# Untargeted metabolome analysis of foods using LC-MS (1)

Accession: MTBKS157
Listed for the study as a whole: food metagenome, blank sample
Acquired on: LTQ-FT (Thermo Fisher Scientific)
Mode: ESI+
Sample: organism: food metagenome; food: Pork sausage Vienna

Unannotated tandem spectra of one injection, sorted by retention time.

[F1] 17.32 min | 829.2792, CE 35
mass/charge | 364.9623 | 486.9650 | 591.1160 | 624.8945 | 711.1174
abundance | 125 | 302 | 147 | 245 | 999

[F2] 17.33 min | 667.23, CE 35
mass/charge | 320.0601 | 325.0759 | 429.0916 | 486.8947 | 505.0592 | 527.2921 | 576.8176 | 578.4255 | 595.2085 | 624.2199 | 648.2811 | 649.1655 | 650.2781
abundance | 51 | 540 | 71 | 469 | 80 | 999 | 162 | 44 | 48 | 125 | 109 | 153 | 226

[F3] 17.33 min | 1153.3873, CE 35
mass/charge | 654.9106
abundance | 999

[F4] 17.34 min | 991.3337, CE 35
mass/charge | 334.9203 | 501.2929 | 531.3439 | 851.3920 | 873.2985 | 893.0695
abundance | 125 | 80 | 46 | 139 | 999 | 96

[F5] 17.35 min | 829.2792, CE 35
mass/charge | 326.1035 | 592.3077 | 604.0444 | 664.6402 | 705.5870 | 722.4744 | 738.1934 | 793.9014
abundance | 995 | 999 | 134 | 719 | 121 | 491 | 814 | 757

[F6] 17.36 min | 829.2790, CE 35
mass/charge | 324.7318 | 429.3098 | 486.8170 | 591.2586 | 671.4093 | 672.9855 | 710.8923 | 811.1854
abundance | 70 | 157 | 186 | 369 | 95 | 85 | 132 | 999

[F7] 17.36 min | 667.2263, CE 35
mass/charge | 325.0671 | 429.1378 | 486.9717 | 527.3550 | 549.1157 | 561.9567 | 649.0213
abundance | 290 | 118 | 357 | 999 | 190 | 133 | 287

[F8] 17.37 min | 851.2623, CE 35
mass/charge | 347.1916 | 365.2261 | 509.3848 | 527.2465 | 629.2766 | 671.3259 | 672.2866 | 689.3599 | 690.2804 | 791.3268
abundance | 94 | 160 | 304 | 999 | 76 | 226 | 48 | 959 | 44 | 232

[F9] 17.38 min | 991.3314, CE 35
mass/charge | 365.2921 | 411.9033 | 568.0397 | 667.0658 | 723.0430 | 851.1173 | 851.7629 | 873.5248 | 918.7335 | 940.3834
abundance | 230 | 759 | 768 | 627 | 173 | 713 | 999 | 284 | 478 | 245

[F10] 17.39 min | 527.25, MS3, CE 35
mass/charge | 347.2613 | 365.2003 | 467.3536
abundance | 172 | 999 | 112

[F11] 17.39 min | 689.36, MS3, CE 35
mass/charge | 347.0787 | 365.1721 | 467.1976 | 509.2709 | 527.3310 | 528.3077 | 629.2616 | 630.4096
abundance | 261 | 291 | 48 | 547 | 999 | 208 | 125 | 55

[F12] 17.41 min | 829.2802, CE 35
mass/charge | 289.1729 | 324.8051 | 429.0529 | 486.3532 | 549.1079 | 620.5511 | 728.4117 | 733.1409 | 742.6656 | 753.6009 | 764.9847
abundance | 150 | 768 | 67 | 85 | 185 | 378 | 122 | 237 | 192 | 999 | 276

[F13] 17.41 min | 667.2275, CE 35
mass/charge | 429.4294 | 486.9286 | 520.1741 | 527.3386 | 533.2282 | 549.3912 | 568.9722 | 577.1530 | 607.1563 | 648.7653 | 650.3303
abundance | 206 | 450 | 95 | 999 | 43 | 71 | 128 | 83 | 68 | 300 | 136

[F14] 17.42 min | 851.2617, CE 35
mass/charge | 347.2307 | 365.2448 | 509.2676 | 527.2505 | 671.3665 | 689.3574 | 690.2809 | 791.2840 | 792.3987 | 833.4039
abundance | 97 | 98 | 290 | 862 | 251 | 999 | 73 | 337 | 52 | 73

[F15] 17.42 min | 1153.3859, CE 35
mass/charge | 1016.9667 | 1109.0872
abundance | 999 | 559

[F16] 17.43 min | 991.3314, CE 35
mass/charge | 425.9814 | 851.3020 | 933.2153
abundance | 913 | 999 | 653

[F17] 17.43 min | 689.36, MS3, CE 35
mass/charge | 347.2314 | 365.2125 | 509.3124 | 527.2042 | 629.2737 | 630.3923
abundance | 156 | 278 | 524 | 999 | 362 | 58

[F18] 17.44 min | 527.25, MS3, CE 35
mass/charge | 347.1763 | 365.1995 | 423.7951 | 467.2680 | 468.2113
abundance | 230 | 999 | 41 | 101 | 67

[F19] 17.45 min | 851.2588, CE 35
mass/charge | 347.2447 | 365.2308 | 509.2961 | 510.3759 | 527.1998 | 528.1990 | 671.3063 | 672.2353 | 689.3147 | 690.4050 | 731.2254 | 791.3536 | 792.5580 | 833.2761
abundance | 199 | 125 | 468 | 48 | 847 | 57 | 364 | 50 | 999 | 96 | 68 | 326 | 62 | 84

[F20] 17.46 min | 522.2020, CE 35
mass/charge | 324.9184 | 486.1397 | 486.8853 | 504.8096
abundance | 386 | 111 | 999 | 463

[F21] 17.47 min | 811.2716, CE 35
mass/charge | 210.6791 | 749.7073
abundance | 999 | 493

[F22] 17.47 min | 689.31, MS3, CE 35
mass/charge | 340.4259 | 347.1415 | 365.1129 | 366.0130 | 509.2914 | 527.3035 | 569.5302 | 599.1539 | 629.2956
abundance | 75 | 401 | 156 | 66 | 350 | 999 | 101 | 88 | 664

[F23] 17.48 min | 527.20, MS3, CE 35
mass/charge | 227.5526 | 305.2572 | 347.1092 | 365.2449 | 366.0886
abundance | 48 | 64 | 205 | 999 | 92

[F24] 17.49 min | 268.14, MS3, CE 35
mass/charge | 212.0582 | 252.1271
abundance | 999 | 54

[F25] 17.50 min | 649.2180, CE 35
mass/charge | 288.8308 | 292.8403 | 307.0499 | 324.7690 | 485.2151 | 486.9010 | 527.7100 | 529.1053 | 551.1398 | 559.0244 | 612.8674 | 630.7029
abundance | 121 | 91 | 264 | 553 | 79 | 253 | 261 | 999 | 160 | 818 | 83 | 162

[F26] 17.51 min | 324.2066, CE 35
mass/charge | 268.1169
abundance | 999

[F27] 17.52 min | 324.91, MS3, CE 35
mass/charge | 126.8085 | 145.0458 | 162.8549 | 270.9615 | 288.9450
abundance | 71 | 218 | 739 | 999 | 165

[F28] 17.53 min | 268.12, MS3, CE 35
mass/charge | 212.0840 | 251.9936
abundance | 999 | 69

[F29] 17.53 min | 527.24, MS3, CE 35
mass/charge | 204.1176 | 305.1059 | 347.2758 | 348.2473 | 365.2399 | 366.2288 | 467.4222 | 468.0880
abundance | 313 | 50 | 813 | 45 | 999 | 109 | 573 | 218

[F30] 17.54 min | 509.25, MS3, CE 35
mass/charge | 185.1021 | 347.1491 | 348.1199
abundance | 95 | 999 | 226

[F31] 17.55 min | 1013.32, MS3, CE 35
mass/charge | 671.3394 | 689.3157 | 791.4261 | 833.3822 | 851.4276 | 953.3562
abundance | 153 | 321 | 149 | 179 | 999 | 378

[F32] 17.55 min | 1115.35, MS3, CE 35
mass/charge | 731.5237 | 953.1581 | 1055.4996
abundance | 85 | 78 | 999

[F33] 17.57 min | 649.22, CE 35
mass/charge | 253.0472 | 325.1111 | 423.2775 | 468.8671 | 487.2025 | 503.1009 | 512.0529 | 527.0304 | 529.2239 | 631.4529
abundance | 118 | 85 | 252 | 154 | 175 | 164 | 84 | 46 | 999 | 512

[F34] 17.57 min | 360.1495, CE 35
mass/charge | 324.9882 | 342.2523 | 343.0370
abundance | 999 | 93 | 45

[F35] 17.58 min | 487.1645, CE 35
mass/charge | 325.2084 | 356.9865 | 367.3051 | 396.9512 | 427.0150
abundance | 999 | 389 | 979 | 670 | 256

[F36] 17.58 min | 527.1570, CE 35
mass/charge | 250.2880 | 347.1890 | 348.3428 | 349.2952 | 365.1318 | 366.2369 | 367.4485 | 408.2397 | 437.2870 | 467.3837 | 468.1376 | 509.4556 | 510.6769
abundance | 283 | 999 | 433 | 59 | 953 | 999 | 110 | 303 | 88 | 298 | 460 | 80 | 209

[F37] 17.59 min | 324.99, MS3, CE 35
mass/charge | 109.0038 | 144.8007 | 162.8855 | 234.9264 | 246.6059 | 253.0822 | 270.9467 | 288.8077 | 289.4585 | 299.0674 | 307.2373
abundance | 103 | 426 | 901 | 62 | 51 | 86 | 985 | 999 | 110 | 56 | 182

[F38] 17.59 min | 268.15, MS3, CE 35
mass/charge | 212.1065 | 252.2045
abundance | 999 | 57

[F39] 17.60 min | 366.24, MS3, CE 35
mass/charge | 203.0418 | 249.8127 | 306.0634
abundance | 999 | 345 | 428

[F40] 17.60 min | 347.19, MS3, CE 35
mass/charge | 185.0974
abundance | 999

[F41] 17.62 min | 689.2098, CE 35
mass/charge | 347.2214 | 365.1503 | 467.2570 | 509.2984 | 510.2639 | 527.2699 | 528.1767 | 629.3242 | 671.3909
abundance | 250 | 353 | 73 | 633 | 48 | 999 | 66 | 383 | 118

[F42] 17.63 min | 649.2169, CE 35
mass/charge | 324.9313 | 469.1733 | 486.7019 | 503.2918 | 527.2154 | 528.5771 | 529.3051 | 584.7505 | 631.0101
abundance | 885 | 74 | 999 | 318 | 813 | 123 | 509 | 166 | 138

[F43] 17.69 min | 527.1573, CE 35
mass/charge | 305.1714 | 347.1512 | 365.1652 | 366.2406 | 467.2220 | 509.3546
abundance | 51 | 591 | 999 | 59 | 403 | 135

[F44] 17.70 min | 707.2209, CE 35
mass/charge | 365.1495 | 511.1466 | 633.0764 | 671.0245
abundance | 999 | 52 | 42 | 78

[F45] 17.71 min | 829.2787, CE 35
mass/charge | 350.0977 | 569.3774 | 779.5392
abundance | 791 | 663 | 999

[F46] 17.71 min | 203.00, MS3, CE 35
mass/charge | 74.3371 | 143.1548
abundance | 230 | 999

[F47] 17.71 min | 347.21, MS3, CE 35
mass/charge | 129.1149 | 184.9426 | 271.8881 | 316.6701 | 317.4742 | 329.1191
abundance | 305 | 999 | 190 | 118 | 193 | 494

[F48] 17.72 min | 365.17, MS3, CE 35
mass/charge | 183.0678 | 185.1231 | 202.9539 | 244.9235 | 274.9643 | 305.0791 | 335.3363 | 347.2473
abundance | 61 | 50 | 813 | 87 | 58 | 999 | 51 | 525

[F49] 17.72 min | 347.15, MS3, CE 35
mass/charge | 184.9491 | 287.0370
abundance | 999 | 89

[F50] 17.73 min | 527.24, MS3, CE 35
mass/charge | 305.1877 | 347.2418 | 365.3122 | 467.2977 | 468.2883 | 509.3108
abundance | 59 | 535 | 999 | 360 | 174 | 112

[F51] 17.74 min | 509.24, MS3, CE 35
mass/charge | 347.1905
abundance | 999

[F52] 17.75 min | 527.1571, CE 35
mass/charge | 347.1613 | 365.1526 | 366.1748 | 467.1926 | 509.3503
abundance | 528 | 999 | 51 | 345 | 141

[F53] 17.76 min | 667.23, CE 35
mass/charge | 449.7737 | 486.1409 | 486.9633 | 527.2144 | 549.1923 | 592.1711
abundance | 317 | 202 | 999 | 889 | 200 | 167

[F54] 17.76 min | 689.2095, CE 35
mass/charge | 347.1257 | 365.1254 | 467.2114 | 509.2963 | 510.1506 | 527.2956 | 528.3450 | 629.2834 | 630.2803 | 671.3212
abundance | 226 | 312 | 91 | 448 | 42 | 999 | 65 | 375 | 55 | 108

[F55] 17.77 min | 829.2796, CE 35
mass/charge | 325.2263 | 429.3248 | 486.0963 | 568.1591 | 591.0887 | 595.5290 | 715.4529 | 740.1543
abundance | 429 | 999 | 423 | 454 | 272 | 448 | 242 | 490

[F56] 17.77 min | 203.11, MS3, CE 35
mass/charge | 143.1966
abundance | 999

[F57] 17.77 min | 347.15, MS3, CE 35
mass/charge | 184.9093 | 203.0284
abundance | 935 | 999

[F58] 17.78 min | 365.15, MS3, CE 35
mass/charge | 203.1523 | 245.1947 | 305.1243 | 347.1913
abundance | 999 | 49 | 950 | 591

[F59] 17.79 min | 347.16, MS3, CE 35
mass/charge | 117.2445 | 184.9645 | 298.8574
abundance | 209 | 999 | 60

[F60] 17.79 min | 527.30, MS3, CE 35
mass/charge | 305.4021 | 347.1572 | 365.1196 | 407.2258 | 467.3207 | 468.2693 | 509.2040
abundance | 43 | 576 | 999 | 40 | 335 | 73 | 104

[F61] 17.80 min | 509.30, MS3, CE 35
mass/charge | 204.4911 | 347.2032 | 348.2330
abundance | 48 | 999 | 213

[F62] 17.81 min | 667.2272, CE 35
mass/charge | 324.9104 | 387.0452 | 391.1841 | 485.7673 | 486.9584 | 488.9424 | 515.9639 | 527.2357 | 549.2623 | 560.6226 | 585.8851 | 606.9554 | 648.8445 | 650.4400
abundance | 654 | 133 | 123 | 150 | 351 | 88 | 265 | 999 | 190 | 59 | 201 | 131 | 461 | 256

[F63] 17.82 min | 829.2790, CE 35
mass/charge | 341.1851 | 441.5287 | 470.0540 | 487.2067 | 709.2267
abundance | 739 | 744 | 913 | 999 | 359

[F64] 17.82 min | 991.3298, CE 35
mass/charge | 689.1541 | 753.1233 | 791.0646 | 873.5483
abundance | 971 | 999 | 726 | 488

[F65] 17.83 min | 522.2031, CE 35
mass/charge | 257.2748 | 325.3779 | 337.0258 | 342.7709 | 484.8506 | 486.6849 | 487.2873 | 502.9673 | 504.0116 | 504.8384
abundance | 67 | 55 | 58 | 167 | 60 | 999 | 173 | 62 | 82 | 429

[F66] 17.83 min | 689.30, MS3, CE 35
mass/charge | 347.1470 | 365.2164 | 509.3880 | 527.2415 | 528.2741 | 629.3734 | 671.3426
abundance | 143 | 235 | 723 | 999 | 122 | 541 | 47

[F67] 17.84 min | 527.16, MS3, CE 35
mass/charge | 202.9872 | 347.1896 | 365.1790 | 407.2014 | 408.5386 | 436.3897 | 437.3534 | 467.0936 | 509.3514 | 524.9719
abundance | 221 | 581 | 999 | 287 | 71 | 67 | 414 | 129 | 521 | 189

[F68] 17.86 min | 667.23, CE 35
mass/charge | 324.9204 | 341.2574 | 381.1539 | 429.0084 | 438.9666 | 486.8401 | 504.9105 | 505.5430 | 520.7361 | 527.3047 | 569.5214 | 646.9238 | 647.5717 | 648.9661
abundance | 999 | 153 | 54 | 49 | 195 | 786 | 166 | 79 | 236 | 859 | 108 | 323 | 798 | 514

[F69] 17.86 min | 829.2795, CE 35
mass/charge | 324.9027 | 486.9589 | 503.2394 | 505.2413 | 638.2100 | 689.2976 | 711.2166 | 755.3077 | 810.9426
abundance | 752 | 999 | 370 | 405 | 266 | 540 | 922 | 384 | 651

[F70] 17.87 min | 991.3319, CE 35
mass/charge | 614.2161 | 917.0585
abundance | 999 | 318

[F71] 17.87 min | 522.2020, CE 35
mass/charge | 325.0127 | 341.8765 | 343.1420 | 360.2097 | 475.9706 | 485.5394 | 486.2310 | 486.8444 | 504.2516 | 505.1249
abundance | 616 | 73 | 54 | 75 | 47 | 76 | 169 | 999 | 447 | 389

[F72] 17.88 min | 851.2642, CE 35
mass/charge | 347.1083 | 365.1435 | 509.2374 | 510.2836 | 527.3284 | 629.2899 | 671.4229 | 689.3130 | 690.2729 | 731.4612 | 791.4979 | 792.4329 | 833.3335
abundance | 47 | 44 | 390 | 62 | 402 | 122 | 418 | 999 | 115 | 56 | 400 | 60 | 109

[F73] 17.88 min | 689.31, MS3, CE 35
mass/charge | 347.1335 | 348.3321 | 365.1041 | 437.1885 | 475.0094 | 509.1281 | 527.2656 | 528.2978 | 629.3660
abundance | 164 | 81 | 135 | 53 | 53 | 472 | 999 | 130 | 413

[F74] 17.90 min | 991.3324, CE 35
mass/charge | 352.0444 | 517.3782 | 542.5590 | 611.0885
abundance | 76 | 113 | 114 | 999

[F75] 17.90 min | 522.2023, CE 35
mass/charge | 324.8398 | 342.3284 | 342.9765 | 474.3250 | 486.3178 | 486.9602 | 503.7637 | 504.6761
abundance | 194 | 79 | 96 | 40 | 187 | 999 | 67 | 444

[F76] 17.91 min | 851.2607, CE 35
mass/charge | 347.2144 | 506.9637 | 509.3022 | 527.1990 | 629.2932 | 671.3498 | 689.2844 | 690.2940 | 731.7490 | 791.2910 | 792.4773 | 833.2712
abundance | 82 | 52 | 477 | 455 | 96 | 155 | 999 | 101 | 53 | 603 | 151 | 142

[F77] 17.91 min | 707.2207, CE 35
mass/charge | 365.1386 | 689.2620
abundance | 999 | 40

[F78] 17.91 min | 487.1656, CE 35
mass/charge | 161.8951 | 162.8804 | 271.0836 | 288.9785 | 324.9956 | 367.2809 | 397.1205 | 427.3438 | 442.9752 | 467.2127
abundance | 53 | 81 | 67 | 190 | 999 | 109 | 43 | 125 | 54 | 77

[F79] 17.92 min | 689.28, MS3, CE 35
mass/charge | 203.0524 | 347.2379 | 365.1708 | 467.1970 | 491.9436 | 509.3310 | 527.3695 | 528.0866 | 569.4969 | 599.2034 | 629.3017 | 630.5094 | 671.4474
abundance | 48 | 178 | 211 | 121 | 63 | 946 | 999 | 134 | 47 | 70 | 346 | 87 | 118

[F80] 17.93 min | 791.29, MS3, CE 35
mass/charge | 347.2956 | 407.3323 | 467.1344 | 484.7603 | 509.1681 | 569.3250 | 629.2769 | 671.1446 | 731.3361
abundance | 277 | 99 | 152 | 57 | 246 | 57 | 616 | 463 | 999

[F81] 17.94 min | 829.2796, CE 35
mass/charge | 488.0189 | 684.4670 | 690.5411 | 701.6019 | 736.1030
abundance | 954 | 599 | 404 | 440 | 999

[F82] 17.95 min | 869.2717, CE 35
mass/charge | 527.1649 | 623.3878 | 690.1038 | 692.5085 | 707.4971 | 744.6544 | 772.4550 | 837.6512 | 851.3954
abundance | 999 | 599 | 405 | 284 | 217 | 144 | 247 | 615 | 354

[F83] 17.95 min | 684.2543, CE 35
mass/charge | 341.0892 | 425.3170 | 429.0664 | 486.8307 | 538.1169 | 551.9520 | 625.1804 | 666.8055
abundance | 426 | 554 | 491 | 993 | 671 | 228 | 949 | 999

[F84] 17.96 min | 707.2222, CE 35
mass/charge | 296.6880 | 309.8995 | 365.1443 | 535.6885
abundance | 141 | 60 | 999 | 242

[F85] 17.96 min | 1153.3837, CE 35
mass/charge | 465.8009 | 1123.6429
abundance | 999 | 611

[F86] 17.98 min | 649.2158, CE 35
mass/charge | 320.9995 | 324.9141 | 478.2357 | 486.3885 | 487.2134 | 498.2375 | 501.8406 | 527.5839 | 529.7266 | 557.0369 | 596.4612 | 611.7313
abundance | 424 | 591 | 622 | 155 | 999 | 601 | 170 | 587 | 361 | 334 | 763 | 188

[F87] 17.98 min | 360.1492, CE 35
mass/charge | 162.9061 | 288.9388 | 324.3722 | 325.0048 | 342.0631 | 342.9354
abundance | 49 | 41 | 108 | 999 | 84 | 81

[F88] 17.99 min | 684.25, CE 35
mass/charge | 324.8939 | 341.9164 | 395.9473 | 420.3790 | 432.0014 | 439.4393 | 453.5206 | 486.7366 | 499.0922 | 513.4001 | 558.8225 | 586.0059 | 666.4572
abundance | 155 | 373 | 154 | 766 | 169 | 399 | 210 | 473 | 238 | 412 | 497 | 252 | 999

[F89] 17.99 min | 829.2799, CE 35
mass/charge | 261.1704 | 384.3008 | 500.1083 | 523.9947 | 667.5573 | 669.2898 | 728.5501 | 813.2576
abundance | 211 | 999 | 234 | 69 | 219 | 176 | 440 | 428

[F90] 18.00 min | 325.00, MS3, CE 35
mass/charge | 126.9740 | 144.8990 | 162.9192 | 181.1749 | 253.2397 | 271.0334 | 288.8375
abundance | 41 | 364 | 712 | 45 | 147 | 625 | 999

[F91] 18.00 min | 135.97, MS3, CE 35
mass/charge | 116.7341
abundance | 999
